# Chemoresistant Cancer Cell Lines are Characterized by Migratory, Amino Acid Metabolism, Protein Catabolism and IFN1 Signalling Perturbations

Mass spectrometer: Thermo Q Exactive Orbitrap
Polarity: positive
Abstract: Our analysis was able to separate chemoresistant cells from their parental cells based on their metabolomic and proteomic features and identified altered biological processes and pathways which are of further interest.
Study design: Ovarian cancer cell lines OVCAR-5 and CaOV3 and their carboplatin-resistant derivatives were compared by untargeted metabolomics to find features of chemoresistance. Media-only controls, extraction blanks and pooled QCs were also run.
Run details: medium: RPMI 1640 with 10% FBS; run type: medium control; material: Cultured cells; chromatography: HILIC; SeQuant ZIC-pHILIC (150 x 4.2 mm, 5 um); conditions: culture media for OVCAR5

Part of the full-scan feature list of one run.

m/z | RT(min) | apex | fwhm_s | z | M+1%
660.578 | 3.46 | 9.3e5 | 5 | - | -
550.387 | 3.48 | 2.7e6 | 31 | - | -
330.264 | 3.48 | 2.6e6 | 15 | - | -
438.181 | 3.48 | 1.9e6 | 33 | - | -
385.295 | 3.48 | 1.7e6 | 9 | - | -
167.143 | 3.48 | 1.6e6 | 14 | - | -
425.266 | 3.48 | 1.4e6 | 9 | - | -
335.222 | 3.48 | 1.3e6 | 10 | - | -
393.371 | 3.48 | 1.3e6 | 17 | - | -
785.652 | 3.48 | 1.3e6 | 34 | - | -
337.237 | 3.48 | 1.3e6 | 8 | - | -
343.226 | 3.48 | 1.3e6 | 16 | - | -
387.258 | 3.49 | 2.7e6 | 14 | - | -
455.334 | 3.49 | 1.7e6 | 36 | - | -
149.132 | 3.49 | 1.5e6 | 15 | - | -
730.592 | 3.49 | 1.2e6 | 24 | - | -
359.222 | 3.49 | 1.0e6 | 13 | - | -
123.964 | 3.49 | 8.4e5 | 8 | - | -
789.618 | 3.51 | 3.4e6 | 33 | - | -
393.243 | 3.51 | 3.0e6 | 32 | - | -
310.310 | 3.51 | 3.0e6 | 40 | 1 | 31
732.550 | 3.51 | 2.2e6 | 24 | - | -
308.243 | 3.51 | 2.1e6 | 19 | - | -
247.227 | 3.51 | 2.1e6 | 23 | - | -
428.278 | 3.51 | 1.3e6 | 17 | - | -
239.237 | 3.51 | 1.0e6 | 15 | - | -
313.237 | 3.51 | 7.6e5 | 5 | - | -
454.293 | 3.52 | 2.2e6 | 27 | - | -
347.279 | 3.52 | 1.2e6 | 18 | - | -
327.252 | 3.52 | 1.1e6 | 14 | - | -
317.211 | 3.52 | 9.1e5 | 8 | - | -
364.306 | 3.52 | 8.3e5 | 9 | - | -
427.303 | 3.54 | 2.7e6 | 30 | - | -
392.336 | 3.54 | 2.3e6 | 29 | - | -
774.599 | 3.54 | 1.6e6 | 37 | - | -
476.277 | 3.54 | 1.2e6 | 13 | - | -
688.576 | 3.55 | 3.4e6 | 54 | - | -
771.544 | 3.55 | 1.9e6 | 28 | - | -
651.536 | 3.55 | 1.2e6 | 4 | - | -
331.265 | 3.55 | 9.8e5 | 18 | - | -
720.561 | 3.55 | 8.4e5 | 7 | - | -
85.393 | 3.57 | 2.9e6 | 7 | - | -
731.605 | 3.57 | 2.8e6 | 23 | - | -
362.290 | 3.57 | 2.5e6 | 16 | - | -
291.217 | 3.57 | 1.4e6 | 20 | - | -
372.275 | 3.57 | 1.3e6 | 16 | - | -
813.616 | 3.57 | 1.3e6 | 8 | - | -
393.201 | 3.57 | 1.2e6 | 16 | - | -
742.383 | 3.58 | 1.8e6 | 11 | - | -
572.370 | 3.58 | 1.3e6 | 14 | - | -
361.322 | 3.58 | 1.2e6 | 23 | - | -
571.360 | 3.58 | 9.7e5 | 7 | - | -
264.253 | 3.60 | 2.5e6 | 22 | - | -
249.206 | 3.60 | 6.9e5 | 10 | - | -
94.967 | 3.61 | 1.5e6 | 12 | - | -
811.668 | 3.61 | 1.3e6 | 47 | - | -
369.079 | 3.61 | 1.3e6 | 13 | - | -
383.217 | 3.61 | 1.1e6 | 5 | - | -
303.253 | 3.61 | 9.3e5 | 9 | - | -
91.782 | 3.63 | 1.4e6 | 11 | - | -
339.209 | 3.63 | 1.1e6 | 10 | - | -
258.207 | 3.63 | 1.1e6 | 19 | - | -
132.102 | 3.63 | 6.9e5 | 5 | - | -
431.052 | 3.64 | 2.0e6 | 12 | - | -
269.211 | 3.64 | 1.4e6 | 31 | - | -
284.131 | 3.64 | 9.1e5 | 9 | - | -
679.569 | 3.66 | 1.5e6 | 34 | - | -
225.149 | 3.66 | 1.4e6 | 21 | - | -
701.501 | 3.66 | 7.9e5 | 6 | - | -
447.310 | 3.67 | 3.3e6 | 16 | - | -
517.331 | 3.67 | 3.0e6 | 16 | - | -
144.970 | 3.67 | 1.6e6 | 11 | - | -
320.316 | 3.67 | 1.4e6 | 20 | - | -
191.086 | 3.67 | 1.3e6 | 30 | - | -
348.277 | 3.67 | 9.7e5 | 5 | - | -
144.964 | 3.67 | 9.6e5 | 10 | - | -
287.223 | 3.67 | 8.4e5 | 9 | - | -
508.377 | 3.69 | 2.8e6 | 25 | - | -
570.355 | 3.69 | 2.6e6 | 24 | - | -
546.355 | 3.69 | 2.2e6 | 20 | - | -
683.542 | 3.69 | 1.8e6 | 15 | - | -
217.180 | 3.69 | 1.5e6 | 14 | - | -
1047.731 | 3.69 | 1.4e6 | 10 | - | -
536.372 | 3.69 | 1.3e6 | 20 | - | -
1045.716 | 3.69 | 1.2e6 | 7 | - | -
123.964 | 3.69 | 8.5e5 | 6 | - | -
506.361 | 3.70 | 1.2e6 | 29 | - | -
239.128 | 3.70 | 1.2e6 | 17 | - | -
268.212 | 3.70 | 1.2e6 | 14 | - | -
369.263 | 3.70 | 1.0e6 | 5 | - | -
350.317 | 3.70 | 1.0e6 | 17 | - | -
544.340 | 3.72 | 2.0e6 | 24 | - | -
284.222 | 3.72 | 1.7e6 | 5 | - | -
393.355 | 3.72 | 1.3e6 | 24 | - | -
630.512 | 3.72 | 1.3e6 | 26 | - | -
522.315 | 3.72 | 9.8e5 | 13 | - | -
759.570 | 3.72 | 9.4e5 | 18 | - | -
404.310 | 3.72 | 8.6e5 | 7 | - | -
668.618 | 3.73 | 1.5e6 | 23 | - | -
337.154 | 3.73 | 1.3e6 | 18 | - | -
510.391 | 3.73 | 1.2e6 | 24 | - | -
453.845 | 3.73 | 1.1e6 | 29 | - | -
651.538 | 3.73 | 9.7e5 | 21 | - | -
315.174 | 3.75 | 1.6e6 | 44 | - | -
324.826 | 3.75 | 1.1e6 | 24 | - | -
380.164 | 3.76 | 3.4e6 | 13 | 1 | 27
482.360 | 3.76 | 2.7e6 | 18 | - | -
420.333 | 3.76 | 2.0e6 | 12 | - | -
144.998 | 3.76 | 1.3e6 | 24 | - | -
521.342 | 3.76 | 1.2e6 | 23 | - | -
145.002 | 3.76 | 7.5e5 | 14 | - | -
1019.701 | 3.78 | 2.3e6 | 17 | - | -
813.683 | 3.78 | 2.2e6 | 42 | - | -
403.305 | 3.78 | 2.2e6 | 14 | - | -
345.185 | 3.78 | 1.6e6 | 35 | - | -
508.340 | 3.78 | 1.5e6 | 19 | - | -
85.393 | 3.78 | 1.4e6 | 6 | - | -
714.540 | 3.78 | 1.1e6 | 9 | - | -
133.086 | 3.78 | 1.0e6 | 6 | - | -
665.462 | 3.78 | 9.8e5 | 6 | - | -
715.396 | 3.79 | 3.2e6 | 14 | 1 | 35
144.994 | 3.79 | 2.0e6 | 17 | - | -
505.212 | 3.79 | 1.2e6 | 7 | - | -
672.440 | 3.79 | 1.1e6 | 7 | - | -
494.358 | 3.79 | 1.1e6 | 16 | - | -
509.380 | 3.79 | 1.0e6 | 6 | - | -
145.122 | 3.79 | 9.6e5 | 8 | - | -
184.074 | 3.79 | 9.4e5 | 21 | - | -
142.032 | 3.79 | 7.2e5 | 5 | - | -
1017.686 | 3.81 | 1.3e6 | 19 | - | -
483.363 | 3.81 | 1.3e6 | 14 | - | -
481.349 | 3.81 | 1.2e6 | 25 | - | -
109.101 | 3.81 | 1.1e6 | 9 | - | -
151.097 | 3.82 | 2.6e6 | 9 | - | -
217.107 | 3.82 | 1.6e6 | 14 | - | -
214.180 | 3.82 | 1.5e6 | 15 | - | -
687.363 | 3.82 | 1.1e6 | 16 | - | -
90.612 | 3.82 | 1.1e6 | 11 | - | -
196.884 | 3.82 | 9.6e5 | 7 | - | -
373.061 | 3.84 | 2.8e6 | 11 | - | -
91.051 | 3.84 | 2.2e6 | 14 | - | -
538.387 | 3.84 | 1.5e6 | 29 | - | -
234.133 | 3.84 | 1.0e6 | 11 | - | -
356.286 | 3.84 | 9.5e5 | 7 | - | -
144.937 | 3.84 | 6.6e5 | 27 | - | -
189.069 | 3.85 | 1.6e6 | 12 | - | -
991.670 | 3.85 | 1.3e6 | 14 | - | -
669.204 | 3.85 | 1.1e6 | 8 | - | -
814.688 | 3.85 | 1.0e6 | 29 | - | -
398.114 | 3.85 | 1.0e6 | 14 | - | -
149.060 | 3.85 | 9.8e5 | 11 | - | -
466.329 | 3.85 | 9.5e5 | 9 | - | -
813.616 | 3.85 | 9.4e5 | 25 | - | -
499.348 | 3.85 | 8.9e5 | 6 | - | -
161.040 | 3.85 | 7.8e5 | 12 | - | -
249.185 | 3.85 | 7.2e5 | 7 | - | -
482.324 | 3.87 | 3.0e6 | 23 | 1 | 27
338.104 | 3.87 | 2.9e6 | 9 | - | -
251.185 | 3.87 | 2.6e6 | 13 | - | -
335.064 | 3.87 | 2.3e6 | 12 | - | -
186.113 | 3.87 | 2.2e6 | 11 | - | -
754.412 | 3.87 | 1.1e6 | 15 | - | -
1020.698 | 3.88 | 1.3e6 | 19 | - | -
495.328 | 3.88 | 1.2e6 | 22 | - | -
530.478 | 3.88 | 9.3e5 | 24 | - | -
475.325 | 3.88 | 8.6e5 | 16 | - | -
85.393 | 3.88 | 8.4e5 | 6 | - | -
274.201 | 3.88 | 6.7e5 | 16 | - | -
371.327 | 3.90 | 1.4e6 | 14 | - | -
450.322 | 3.90 | 1.3e6 | 18 | - | -
359.084 | 3.90 | 1.2e6 | 13 | - | -
735.572 | 3.90 | 1.1e6 | 14 | - | -
350.317 | 3.90 | 8.1e5 | 17 | - | -
787.667 | 3.90 | 7.5e5 | 23 | - | -
163.133 | 3.90 | 7.0e5 | 18 | - | -
322.828 | 3.90 | 6.6e5 | 15 | - | -
211.097 | 3.91 | 1.1e6 | 13 | - | -
710.384 | 3.91 | 1.1e6 | 14 | - | -
230.094 | 3.91 | 7.6e5 | 8 | - | -
616.578 | 3.91 | 7.4e5 | 16 | - | -
103.959 | 3.91 | 6.0e5 | 5 | - | -
85.504 | 3.91 | 4.7e5 | 10 | - | -
467.348 | 3.94 | 1.4e6 | 13 | - | -
468.309 | 3.94 | 1.4e6 | 19 | - | -
397.271 | 3.94 | 1.1e6 | 15 | - | -
992.675 | 3.94 | 8.8e5 | 9 | - | -
718.566 | 3.94 | 6.0e5 | 5 | - | -
219.174 | 3.94 | 5.0e5 | 5 | - | -
145.002 | 3.96 | 1.3e6 | 8 | - | -
144.967 | 3.96 | 1.3e6 | 10 | - | -
239.176 | 3.96 | 1.2e6 | 7 | - | -
276.195 | 3.96 | 4.8e5 | 7 | - | -
258.206 | 3.97 | 5.1e5 | 14 | - | -
476.306 | 3.99 | 2.6e6 | 14 | - | -
216.196 | 3.99 | 9.1e5 | 14 | - | -
338.217 | 3.99 | 8.6e5 | 11 | - | -
418.353 | 3.99 | 6.7e5 | 13 | - | -
85.392 | 3.99 | 6.5e5 | 4 | - | -
245.194 | 3.99 | 5.8e5 | 10 | - | -
455.331 | 4.00 | 7.7e5 | 12 | - | -
324.866 | 4.00 | 7.7e5 | 31 | - | -
746.600 | 4.00 | 5.0e5 | 15 | - | -
410.327 | 4.02 | 1.3e6 | 22 | 1 | 38
503.714 | 4.02 | 8.1e5 | 18 | - | -
474.319 | 4.02 | 7.5e5 | 12 | - | -
413.307 | 4.02 | 6.2e5 | 12 | - | -
841.337 | 4.02 | 5.0e5 | 6 | - | -
251.103 | 4.03 | 8.4e5 | 16 | - | -
192.138 | 4.03 | 6.3e5 | 5 | - | -
403.233 | 4.06 | 5.8e5 | 6 | - | -
719.560 | 4.08 | 1.9e6 | 44 | 1 | 58
404.374 | 4.08 | 6.1e5 | 11 | - | -
701.494 | 4.08 | 5.7e5 | 9 | - | -
168.147 | 4.08 | 5.7e5 | 9 | - | -
249.185 | 4.08 | 5.5e5 | 7 | - | -
432.280 | 4.09 | 3.1e6 | 14 | 1 | 26
344.298 | 4.09 | 6.1e5 | 14 | - | -
784.584 | 4.11 | 6.8e5 | 11 | - | -
541.428 | 4.11 | 6.5e5 | 17 | - | -
500.713 | 4.12 | 2.7e6 | 52 | - | -
785.651 | 4.12 | 9.4e5 | 16 | - | -
834.599 | 4.12 | 7.4e5 | 13 | - | -
290.269 | 4.12 | 6.9e5 | 16 | - | -
643.606 | 4.12 | 5.9e5 | 17 | - | -
311.314 | 4.12 | 5.9e5 | 13 | - | -
523.418 | 4.12 | 5.7e5 | 15 | - | -
303.290 | 4.12 | 4.7e5 | 6 | - | -
343.295 | 4.14 | 2.8e6 | 15 | - | -
144.998 | 4.14 | 1.0e6 | 14 | - | -
551.451 | 4.14 | 5.8e5 | 13 | - | -
336.180 | 4.14 | 5.7e5 | 12 | - | -
312.326 | 4.14 | 5.2e5 | 13 | - | -
782.567 | 4.14 | 5.1e5 | 9 | - | -
839.335 | 4.14 | 5.1e5 | 5 | - | -
146.985 | 4.15 | 1.7e6 | 21 | - | -
747.592 | 4.15 | 1.2e6 | 35 | - | -
412.782 | 4.15 | 9.0e5 | 12 | - | -
718.565 | 4.15 | 6.4e5 | 12 | - | -
691.528 | 4.17 | 1.1e6 | 24 | - | -
359.084 | 4.17 | 9.0e5 | 18 | - | -
774.597 | 4.17 | 6.2e5 | 7 | - | -
579.535 | 4.18 | 9.3e5 | 92 | - | -
808.582 | 4.18 | 5.7e5 | 9 | - | -
144.973 | 4.20 | 9.4e5 | 5 | - | -
322.867 | 4.20 | 6.6e5 | 14 | - | -
147.001 | 4.20 | 5.9e5 | 5 | - | -
502.392 | 4.20 | 5.0e5 | 6 | - | -
145.005 | 4.21 | 1.0e6 | 18 | - | -
717.611 | 4.21 | 8.9e5 | 22 | - | -
209.154 | 4.21 | 6.2e5 | 23 | - | -
698.543 | 4.23 | 8.7e5 | 10 | - | -
374.749 | 4.23 | 6.8e5 | 21 | - | -
530.423 | 4.24 | 1.3e6 | 18 | - | -
276.196 | 4.24 | 5.5e5 | 8 | - | -
691.186 | 4.26 | 1.7e6 | 9 | - | -
249.134 | 4.26 | 1.3e6 | 14 | - | -
533.326 | 4.26 | 1.1e6 | 5 | - | -
234.206 | 4.26 | 1.0e6 | 8 | - | -
281.161 | 4.26 | 8.3e5 | 14 | - | -
687.363 | 4.26 | 6.8e5 | 11 | - | -
226.180 | 4.27 | 3.4e6 | 6 | - | -
578.300 | 4.27 | 3.2e6 | 3 | - | -
177.074 | 4.27 | 3.0e6 | 8 | - | -
686.230 | 4.27 | 2.6e6 | 6 | - | -
372.249 | 4.27 | 2.5e6 | 4 | - | -
239.149 | 4.27 | 2.3e6 | 7 | - | -
279.134 | 4.27 | 1.8e6 | 5 | - | -
91.051 | 4.27 | 1.8e6 | 6 | - | -
212.165 | 4.27 | 1.6e6 | 5 | - | -
335.065 | 4.27 | 1.4e6 | 7 | - | -
265.130 | 4.27 | 1.2e6 | 11 | - | -
239.139 | 4.27 | 1.2e6 | 6 | - | -
233.138 | 4.27 | 1.2e6 | 5 | - | -
351.101 | 4.27 | 1.1e6 | 4 | - | -
483.343 | 4.27 | 1.0e6 | 4 | - | -
283.175 | 4.27 | 8.8e5 | 4 | - | -
260.149 | 4.27 | 8.6e5 | 4 | - | -
230.139 | 4.27 | 7.8e5 | 7 | - | -
277.118 | 4.27 | 7.6e5 | 10 | - | -
374.172 | 4.29 | 3.2e6 | 4 | - | -
183.138 | 4.29 | 2.5e6 | 5 | - | -
323.106 | 4.29 | 2.5e6 | 5 | - | -
256.176 | 4.29 | 2.5e6 | 7 | - | -
230.175 | 4.29 | 2.4e6 | 6 | - | -
271.165 | 4.29 | 2.3e6 | 4 | - | -
240.123 | 4.29 | 2.2e6 | 4 | - | -
466.201 | 4.29 | 2.2e6 | 4 | - | -
378.177 | 4.29 | 2.2e6 | 5 | - | -
252.144 | 4.29 | 1.6e6 | 7 | - | -
290.196 | 4.29 | 1.5e6 | 4 | - | -
467.235 | 4.29 | 1.4e6 | 6 | - | -
201.149 | 4.29 | 1.3e6 | 6 | - | -
446.328 | 4.29 | 1.2e6 | 4 | - | -
216.159 | 4.29 | 1.2e6 | 5 | - | -
215.128 | 4.29 | 1.1e6 | 5 | - | -
228.123 | 4.29 | 1.1e6 | 9 | - | -
314.181 | 4.29 | 1.1e6 | 4 | - | -
469.231 | 4.29 | 1.0e6 | 4 | - | -
250.165 | 4.29 | 1.0e6 | 5 | - | -
165.127 | 4.29 | 1.0e6 | 8 | - | -
276.181 | 4.29 | 9.9e5 | 5 | - | -
405.321 | 4.29 | 9.6e5 | 5 | - | -
199.133 | 4.29 | 9.6e5 | 6 | - | -
213.112 | 4.29 | 9.3e5 | 5 | - | -
116.071 | 4.29 | 8.8e5 | 9 | - | -
226.108 | 4.29 | 8.8e5 | 12 | - | -
100.112 | 4.29 | 8.7e5 | 11 | - | -
371.265 | 4.29 | 8.5e5 | 5 | - | -
200.128 | 4.29 | 8.1e5 | 7 | - | -
288.180 | 4.29 | 8.0e5 | 5 | - | -
574.449 | 4.29 | 7.9e5 | 6 | - | -
411.188 | 4.29 | 7.8e5 | 5 | - | -
341.116 | 4.29 | 7.5e5 | 10 | - | -
269.138 | 4.29 | 7.5e5 | 4 | - | -
273.169 | 4.29 | 7.2e5 | 4 | - | -
270.155 | 4.29 | 7.1e5 | 11 | - | -
253.143 | 4.29 | 7.0e5 | 8 | - | -
347.150 | 4.29 | 7.0e5 | 4 | - | -
246.133 | 4.29 | 6.4e5 | 7 | - | -
412.210 | 4.29 | 6.1e5 | 6 | - | -
260.186 | 4.29 | 5.8e5 | 21 | - | -
222.113 | 4.29 | 5.4e5 | 5 | - | -
111.044 | 4.29 | 5.3e5 | 6 | - | -
201.112 | 4.29 | 4.9e5 | 5 | - | -
118.065 | 4.29 | 4.9e5 | 4 | - | -
355.222 | 4.30 | 3.0e6 | 7 | - | -
241.141 | 4.30 | 2.1e6 | 7 | - | -
93.307 | 4.30 | 1.3e6 | 4 | - | -
374.114 | 4.30 | 8.7e5 | 7 | - | -
209.165 | 4.30 | 8.2e5 | 20 | - | -
563.409 | 4.30 | 7.6e5 | 9 | - | -
591.442 | 4.30 | 6.3e5 | 6 | - | -
239.127 | 4.30 | 5.3e5 | 25 | - | -
202.144 | 4.30 | 5.1e5 | 4 | - | -
243.134 | 4.32 | 1.5e6 | 10 | - | -
193.143 | 4.32 | 1.1e6 | 19 | - | -
188.128 | 4.32 | 1.0e6 | 23 | - | -
174.113 | 4.32 | 5.3e5 | 22 | - | -
537.152 | 4.32 | 5.1e5 | 6 | - | -
217.107 | 4.33 | 1.9e6 | 9 | - | -
697.523 | 4.33 | 1.7e6 | 6 | 1 | 33
279.159 | 4.33 | 1.3e6 | 8 | - | -
214.108 | 4.33 | 8.4e5 | 11 | - | -
208.097 | 4.33 | 8.2e5 | 11 | - | -
185.117 | 4.33 | 7.1e5 | 14 | - | -
330.166 | 4.33 | 5.9e5 | 11 | - | -
282.279 | 4.33 | 5.8e5 | 7 | - | -
216.196 | 4.33 | 5.1e5 | 16 | - | -
315.174 | 4.35 | 1.8e6 | 16 | - | -
342.308 | 4.35 | 1.7e6 | 7 | - | -
186.112 | 4.35 | 1.6e6 | 16 | - | -
528.202 | 4.35 | 1.3e6 | 15 | - | -
267.268 | 4.35 | 1.3e6 | 9 | - | -
184.061 | 4.35 | 1.2e6 | 18 | - | -
683.541 | 4.35 | 1.2e6 | 11 | - | -
111.117 | 4.35 | 1.1e6 | 11 | - | -
183.102 | 4.35 | 8.7e5 | 23 | - | -
239.237 | 4.35 | 8.2e5 | 15 | - | -
316.177 | 4.35 | 7.4e5 | 8 | - | -
210.170 | 4.35 | 6.9e5 | 8 | - | -
187.097 | 4.35 | 6.4e5 | 10 | - | -
286.237 | 4.35 | 6.1e5 | 5 | - | -
149.060 | 4.35 | 5.7e5 | 12 | - | -
303.253 | 4.35 | 5.2e5 | 7 | - | -
191.086 | 4.36 | 1.3e6 | 9 | - | -
169.086 | 4.36 | 1.1e6 | 6 | - | -
217.180 | 4.36 | 9.0e5 | 5 | - | -
450.170 | 4.36 | 8.7e5 | 16 | - | -
144.937 | 4.36 | 8.2e5 | 4 | - | -
383.301 | 4.36 | 8.0e5 | 8 | - | -
473.318 | 4.36 | 7.0e5 | 11 | - | -
225.148 | 4.36 | 6.2e5 | 25 | - | -
130.086 | 4.36 | 5.9e5 | 13 | - | -
811.602 | 4.36 | 5.5e5 | 9 | - | -
675.675 | 4.36 | 5.4e5 | 5 | - | -
143.070 | 4.38 | 8.4e5 | 9 | - | -
369.240 | 4.38 | 6.6e5 | 5 | - | -
234.134 | 4.38 | 6.3e5 | 31 | - | -
249.184 | 4.38 | 6.0e5 | 9 | - | -
167.107 | 4.38 | 5.2e5 | 15 | - | -
691.529 | 4.38 | 5.1e5 | 15 | - | -
191.179 | 4.38 | 4.7e5 | 4 | - | -
109.101 | 4.39 | 8.0e5 | 39 | - | -
350.317 | 4.39 | 7.5e5 | 12 | - | -
421.317 | 4.39 | 5.9e5 | 5 | - | -
171.102 | 4.39 | 5.6e5 | 16 | - | -
267.145 | 4.41 | 2.9e6 | 27 | - | -
219.174 | 4.41 | 8.1e5 | 13 | - | -
361.322 | 4.41 | 7.7e5 | 6 | - | -
787.601 | 4.41 | 7.4e5 | 23 | - | -
211.144 | 4.41 | 6.9e5 | 17 | - | -
696.648 | 4.41 | 6.5e5 | 14 | - | -
836.611 | 4.41 | 6.4e5 | 15 | - | -
332.201 | 4.41 | 5.2e5 | 8 | - | -
145.001 | 4.42 | 2.8e6 | 6 | - | -
158.081 | 4.42 | 9.2e5 | 24 | - | -
350.268 | 4.42 | 7.2e5 | 10 | - | -
161.081 | 4.42 | 7.0e5 | 11 | - | -
588.546 | 4.42 | 6.5e5 | 25 | - | -
747.592 | 4.44 | 9.3e5 | 16 | - | -
